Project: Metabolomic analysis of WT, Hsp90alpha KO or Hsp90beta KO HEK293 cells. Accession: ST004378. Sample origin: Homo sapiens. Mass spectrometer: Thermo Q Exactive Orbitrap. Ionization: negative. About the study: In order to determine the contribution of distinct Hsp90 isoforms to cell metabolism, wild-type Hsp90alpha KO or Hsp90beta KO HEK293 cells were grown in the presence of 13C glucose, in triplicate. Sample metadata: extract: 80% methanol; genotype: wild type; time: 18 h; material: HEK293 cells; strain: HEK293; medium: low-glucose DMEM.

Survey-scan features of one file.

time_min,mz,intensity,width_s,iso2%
13.67,172.142,3.8e4,219,-
13.67,78.794,3.5e4,14,-
13.67,758.124,3.3e4,10,-
13.67,844.869,3.1e4,10,-
13.69,807.113,1.7e5,22,-
13.69,305.062,1.1e5,16,-
13.69,905.094,4.3e4,24,-
13.69,305.045,4.0e4,22,-
13.69,128.072,3.5e4,37,-
13.69,387.972,3.5e4,10,-
13.71,731.113,2.3e5,24,-
13.71,317.099,6.5e4,12,-
13.71,194.906,3.7e4,12,-
13.71,415.076,3.3e4,7,-
13.73,228.051,1.4e5,24,-
13.73,172.098,4.7e4,286,-
13.73,97.029,4.5e4,255,-
13.76,128.045,3.9e4,10,-
13.78,156.982,3.7e5,14,-
13.78,154.975,1.8e5,14,-
13.78,393.072,1.6e5,16,-
13.78,278.098,8.4e4,22,-
13.78,176.035,3.8e4,24,-
13.78,800.161,3.7e4,8,-
13.80,285.973,4.0e5,15,-
13.80,282.963,2.2e5,15,-
13.80,254.959,9.3e4,18,-
13.80,491.049,7.5e4,15,-
13.80,98.967,6.8e4,90,-
13.80,423.065,5.7e4,16,-
13.80,390.901,4.9e4,33,-
13.80,252.952,4.5e4,8,-
13.80,325.072,4.3e4,6,-
13.80,383.950,4.0e4,16,-
13.80,554.125,3.1e4,13,-
13.82,435.065,1.0e5,14,-
13.82,404.053,1.0e5,49,-
13.82,328.081,1.0e5,14,-
13.82,345.985,7.1e4,13,-
13.82,342.975,4.7e4,9,-
13.82,302.010,3.4e4,9,-
13.84,373.989,1.7e5,13,-
13.84,376.999,1.4e5,11,-
13.84,149.009,8.2e4,15,-
13.84,432.055,7.4e4,13,-
13.84,370.979,5.9e4,11,-
13.84,753.098,4.3e4,22,-
13.84,343.978,3.6e4,9,-
13.86,287.921,1.1e5,19,-
13.86,344.039,7.1e4,25,-
13.86,306.024,6.6e4,14,-
13.86,337.038,5.7e4,16,-
13.86,284.911,5.6e4,19,-
13.86,307.955,4.2e4,25,-
13.88,140.072,3.9e4,239,-
13.88,405.931,3.8e4,14,-
13.88,190.000,3.3e4,14,-
13.90,236.023,3.4e5,14,-
13.90,461.072,1.3e5,14,-
13.90,465.983,6.5e4,25,-
13.90,228.205,3.3e4,11,-
13.92,131.046,7.2e4,19,-
13.94,219.563,8.7e4,15,-
13.94,459.066,8.2e4,15,-
13.94,384.011,3.5e4,6,-
13.94,404.069,3.1e4,13,-
13.97,594.098,9.0e4,18,-
13.97,303.070,7.5e4,16,-
13.97,599.114,4.6e4,9,-
13.97,209.978,3.4e4,11,-
13.99,588.078,1.9e5,18,-
13.99,500.987,9.0e4,18,-
13.99,499.099,9.0e4,13,-
13.99,373.065,8.7e4,16,-
13.99,165.041,8.4e4,120,-
13.99,593.094,6.8e4,15,-
13.99,640.984,3.7e4,13,-
13.99,591.088,3.5e4,6,-
13.99,281.249,3.4e4,28,-
13.99,727.143,3.4e4,10,-
14.01,423.042,3.0e5,14,-
14.01,521.020,2.1e5,16,-
14.01,153.056,3.4e4,43,-
14.01,158.090,3.1e4,23,-
14.03,325.065,3.1e5,15,-
14.03,607.177,2.2e5,10,-
14.03,209.030,1.1e5,25,-
14.03,543.002,6.0e4,14,-
14.03,86.738,5.9e4,11,-
14.03,461.027,5.4e4,18,-
14.03,499.037,4.9e4,15,-
14.03,75.773,4.9e4,11,-
14.03,318.094,4.5e4,19,-
14.03,629.162,4.4e4,9,-
14.03,100.040,3.9e4,48,-
14.03,443.017,3.6e4,14,-
14.03,854.140,3.3e4,10,-
14.05,403.009,2.2e5,15,-
14.05,400.067,1.6e5,18,-
14.05,619.002,9.1e4,14,-
14.05,522.995,4.4e4,11,-
14.05,90.011,3.6e4,38,-
14.05,96.973,3.6e4,9,-
14.07,88.012,3.4e4,36,-
14.07,269.249,3.3e4,78,-
14.09,220.887,4.2e4,101,-
14.09,117.929,3.7e4,40,-
14.09,166.034,3.3e4,10,-
14.09,341.999,3.2e4,23,-
14.11,314.905,3.3e5,35,-
14.11,345.009,3.3e5,29,-
14.11,198.918,1.2e5,33,-
14.11,159.114,4.7e4,25,-
14.11,134.036,3.2e4,25,-
14.13,143.108,4.3e5,276,-
14.13,473.071,8.8e4,13,-
14.13,211.134,6.1e4,255,-
14.13,532.842,5.0e4,30,-
14.13,152.083,3.2e4,25,-
14.13,450.076,3.0e4,5,-
14.15,412.882,1.7e5,34,-
14.15,170.977,1.3e5,14,-
14.15,434.864,7.2e4,29,-
14.15,576.988,4.3e4,9,-
14.15,119.039,4.0e4,20,-
14.15,308.058,3.7e4,34,-
14.17,359.050,2.9e5,11,-
14.17,381.032,1.6e5,13,-
14.17,154.928,1.4e5,34,-
14.17,283.055,1.3e5,13,-
14.17,353.005,1.1e5,14,-
14.17,336.887,1.0e5,33,-
14.17,479.009,7.0e4,11,-
14.17,156.925,4.7e4,32,-
14.17,457.026,4.2e4,9,-
14.17,256.992,3.6e4,20,-
14.17,195.041,3.2e4,13,-
14.20,318.512,6.9e4,18,-
14.20,298.932,6.1e4,28,-
14.20,243.062,5.4e4,15,-
14.20,170.985,5.1e4,11,-
14.20,414.859,5.1e4,32,-
14.20,387.045,4.9e4,9,-
14.20,258.052,3.8e4,211,-
14.20,128.018,3.6e4,38,-
14.20,271.057,3.5e4,10,-
14.20,138.015,3.1e4,45,-
14.20,223.020,3.1e4,16,-
14.22,289.068,1.6e5,11,-
14.22,292.868,5.0e4,32,-
14.22,638.036,4.8e4,11,-
14.22,194.906,4.2e4,33,-
14.22,96.973,3.4e4,10,-
14.24,345.034,3.0e5,11,-
14.24,464.993,4.3e4,5,-
14.26,205.035,2.3e5,17,-
14.26,367.016,9.1e4,10,-
14.26,269.039,8.6e4,11,-
14.26,610.118,7.4e4,18,-
14.26,474.076,5.6e4,14,-
14.26,471.066,4.6e4,8,-
14.26,186.965,4.3e4,11,-
14.26,412.871,4.0e4,22,-
14.28,88.988,2.4e5,19,-
14.28,359.040,1.6e5,11,-
14.28,267.962,4.6e4,6,-
14.28,136.892,4.3e4,37,-
14.30,314.896,1.5e5,15,-
14.30,387.035,8.3e4,9,-
14.30,87.045,5.6e4,296,-
14.30,336.878,4.1e4,10,-
14.32,216.919,3.3e5,20,-
14.32,282.953,2.6e5,20,-
14.32,404.043,6.8e4,27,-
14.32,292.914,6.2e4,13,-
14.32,367.006,5.7e4,8,-
14.32,230.050,4.8e4,11,-
14.32,167.978,4.7e4,13,-
14.32,238.901,3.9e4,10,-
14.35,178.963,8.3e4,15,-
14.35,304.553,6.8e4,14,-
14.35,98.967,5.6e4,33,-
14.35,96.957,4.5e4,9,-
14.35,336.868,4.4e4,13,-
14.35,294.862,4.3e4,21,-
14.35,196.941,3.8e4,8,-
14.37,285.963,3.8e5,24,-
14.37,314.886,6.2e4,9,-
14.37,218.905,6.0e4,13,-
14.37,336.859,3.7e4,6,-
14.39,176.926,3.7e5,13,-
14.39,269.949,9.6e4,14,-
14.39,446.031,6.8e4,19,-
14.39,266.900,5.9e4,11,-
14.39,162.056,5.2e4,266,-
14.39,269.957,4.8e4,11,-
14.39,118.942,4.3e4,10,-
14.39,545.001,4.0e4,9,-
14.41,196.885,2.1e5,19,-
14.41,535.084,1.9e5,21,-
14.41,174.937,1.1e5,25,-
14.41,176.917,1.0e5,14,-
14.41,269.911,9.0e4,15,-
14.41,386.095,7.6e4,18,-
14.41,539.983,5.8e4,13,-
14.41,314.877,5.6e4,8,-
14.41,337.968,4.7e4,10,-
14.41,779.231,3.9e4,19,-
14.41,100.040,3.7e4,16,-
14.41,108.046,3.4e4,22,-
14.41,700.899,3.2e4,20,-
14.41,254.949,3.0e4,11,-
14.43,447.034,4.2e5,21,-
14.43,98.956,2.7e5,16,-
14.43,445.027,1.3e5,21,-
14.43,158.127,7.2e4,152,-
14.43,273.002,6.7e4,16,-
14.43,97.959,5.5e4,11,-
14.43,171.041,5.2e4,172,-
14.43,583.944,3.6e4,10,-
14.43,242.984,3.2e4,10,-
14.43,118.023,3.2e4,73,-
14.45,195.927,2.5e5,14,-
14.45,254.470,2.3e5,16,-
14.45,240.977,2.0e5,20,-
14.45,389.105,1.8e5,15,-
14.45,130.060,6.6e4,10,-
14.45,604.072,5.6e4,16,-
14.45,971.971,4.7e4,9,-
14.45,609.089,4.6e4,13,-
14.45,611.098,3.7e4,8,-
14.45,154.034,3.2e4,27,-
14.47,405.002,2.8e5,20,-
14.47,281.972,2.5e5,16,-
14.47,284.481,2.1e5,19,-
14.47,564.954,1.3e5,20,-
14.47,407.008,1.3e5,19,-
14.47,371.538,1.0e5,15,-
14.47,615.112,7.9e4,16,-
14.47,241.980,7.0e4,20,-
14.47,612.101,4.7e4,15,-
14.47,490.988,4.5e4,18,-
14.47,218.006,3.8e4,51,-
14.47,178.015,3.2e4,10,-
14.49,406.005,2.6e5,20,-
14.49,370.969,9.9e4,14,-
14.49,252.966,8.0e4,16,-
14.49,253.467,7.6e4,20,-
14.49,283.477,7.3e4,21,-
14.49,158.925,5.1e4,25,-
14.49,566.960,4.4e4,18,-
14.49,613.105,4.3e4,6,-
14.49,72.894,3.7e4,10,-
14.49,173.046,3.5e4,74,-
14.51,379.005,3.3e5,20,-
14.51,251.962,2.6e5,19,-
14.51,372.985,1.9e5,16,-
14.51,610.095,1.4e5,18,-
14.51,569.971,1.2e5,16,-
14.51,378.002,8.5e4,18,-
14.51,303.459,5.1e4,23,-
14.51,149.061,3.7e4,19,-
14.53,243.485,1.9e5,18,-
14.53,280.034,1.4e5,30,-
14.53,580.937,1.2e5,23,-
14.53,282.473,7.1e4,16,-
14.53,242.482,5.9e4,20,-
14.53,152.047,5.9e4,210,-
14.53,338.023,5.4e4,18,-
14.53,507.953,5.1e4,18,-
14.53,339.026,4.5e4,15,-
14.53,310.985,4.5e4,11,-
14.55,275.017,3.0e5,32,-
14.55,504.944,1.7e5,23,-
14.55,403.999,1.4e5,21,-
14.55,344.030,1.1e5,25,-
14.55,567.964,5.7e4,15,-
14.55,565.956,3.7e4,13,-
14.55,241.479,3.2e4,10,-
14.55,482.998,3.1e4,11,-
14.58,509.960,1.3e5,21,-
14.58,352.959,1.2e5,10,-
14.58,341.033,1.1e5,18,-
14.58,585.956,1.1e5,23,-
14.58,607.937,1.1e5,25,-
14.58,358.979,1.1e5,11,-
14.58,130.061,6.0e4,32,-
14.58,604.928,5.2e4,20,-
14.58,582.947,3.5e4,16,-
14.58,336.016,3.0e4,11,-
14.60,138.971,1.6e5,18,-
14.60,254.904,6.5e4,27,-
14.60,272.914,3.8e4,23,-
14.60,119.025,3.3e4,23,-
14.62,261.011,1.3e5,11,-
14.62,254.991,1.2e5,13,-
14.62,506.950,6.3e4,25,-
14.64,200.986,9.5e4,18,-
14.64,313.995,8.9e4,43,-
14.64,130.042,8.7e4,13,-
14.64,353.004,4.0e4,27,-
14.64,194.906,3.1e4,8,-
14.66,605.933,3.4e4,16,-
14.66,126.936,3.2e4,25,-
14.68,292.924,1.6e5,16,-
14.68,407.027,1.1e5,14,-
14.68,240.485,5.5e4,19,-
14.68,379.015,4.3e4,20,-
14.68,254.913,3.3e4,6,-
14.68,163.051,3.2e4,15,-
14.68,138.025,3.0e4,10,-
14.70,122.025,1.9e5,94,-
14.70,281.480,1.8e5,22,-
14.70,484.987,1.1e5,20,-
14.70,485.990,6.6e4,13,-
14.70,563.970,4.5e4,18,-
14.70,336.887,4.2e4,14,-
14.70,405.021,3.8e4,8,-
14.70,372.995,3.8e4,9,-
14.72,486.994,4.1e5,19,-
14.72,579.958,1.1e5,15,-
14.72,503.960,9.2e4,16,-
14.72,292.975,4.2e4,16,-
14.74,402.011,3.4e5,20,13
14.74,290.968,8.9e4,13,-
14.74,601.940,7.3e4,13,-
14.74,328.081,5.1e4,11,-
14.74,90.011,3.0e4,44,-
14.77,191.027,1.6e5,28,-
14.77,295.984,9.1e4,16,-
14.77,283.989,6.2e4,19,-
14.77,199.072,3.5e4,15,-
14.77,247.032,3.3e4,8,-
14.79,288.987,2.6e5,18,-
14.79,183.103,5.2e4,265,-
14.79,366.026,4.2e4,13,-
14.79,134.036,3.4e4,15,-
14.79,178.015,3.2e4,58,-
14.81,372.047,9.9e4,14,-
14.81,288.997,7.3e4,15,-
14.81,239.129,6.9e4,313,-
14.81,290.994,6.3e4,15,-
14.81,191.004,6.0e4,9,-
14.81,178.051,3.9e4,184,-
14.81,380.023,3.2e4,10,-
14.81,145.026,3.2e4,29,-
14.81,154.034,3.0e4,14,-
14.83,290.945,6.7e4,17,-
14.83,168.999,6.4e4,19,-
14.83,153.019,6.3e4,269,-
14.83,310.968,6.2e4,18,-
14.83,406.992,4.9e4,9,-
14.83,130.015,4.6e4,235,-
14.83,189.044,4.2e4,9,-
14.83,189.031,3.2e4,33,-
14.85,184.955,6.3e4,14,-
14.85,312.955,6.2e4,20,-
14.85,342.516,5.2e4,14,-
14.85,165.056,3.5e4,67,-
14.85,415.130,3.5e4,8,-
14.85,119.031,3.5e4,13,-
14.87,405.029,1.2e5,13,-
14.87,436.967,8.5e4,30,-
14.87,347.013,8.2e4,28,-
14.87,559.020,5.3e4,15,-
14.87,295.005,4.7e4,19,-
14.87,430.937,4.0e4,24,-
14.89,191.029,2.4e5,20,-
14.89,196.036,2.3e5,27,-
14.89,273.010,1.8e5,18,-
14.89,213.002,1.7e5,20,-
14.89,85.030,1.6e5,29,-
14.89,408.956,1.2e5,23,-
14.89,442.987,8.0e4,42,-
14.89,273.023,7.7e4,18,-
14.89,172.001,3.9e4,19,-
14.89,181.062,3.8e4,109,-
14.89,410.962,3.6e4,22,-
14.89,691.034,3.5e4,6,-
14.89,178.026,3.2e4,23,-
14.89,191.091,3.1e4,16,-
14.91,130.023,2.0e5,14,-
14.91,112.012,1.7e5,24,-
14.91,131.026,6.7e4,16,-
14.91,407.036,5.3e4,11,-
14.91,232.988,4.5e4,15,-
14.91,140.024,4.0e4,232,-
14.91,177.023,3.9e4,10,-
14.91,158.090,3.1e4,26,-
14.93,310.978,2.7e5,23,27
14.93,363.981,5.0e4,34,-
14.93,248.978,4.5e4,16,-
14.93,461.958,3.4e4,20,-
14.96,189.040,6.8e4,16,-
14.98,368.999,6.2e4,26,-
14.98,150.020,6.0e4,260,-
14.98,199.098,5.1e4,172,-
14.98,562.948,5.0e4,38,-
14.98,167.010,3.2e4,67,-
15.00,262.057,5.2e4,15,-
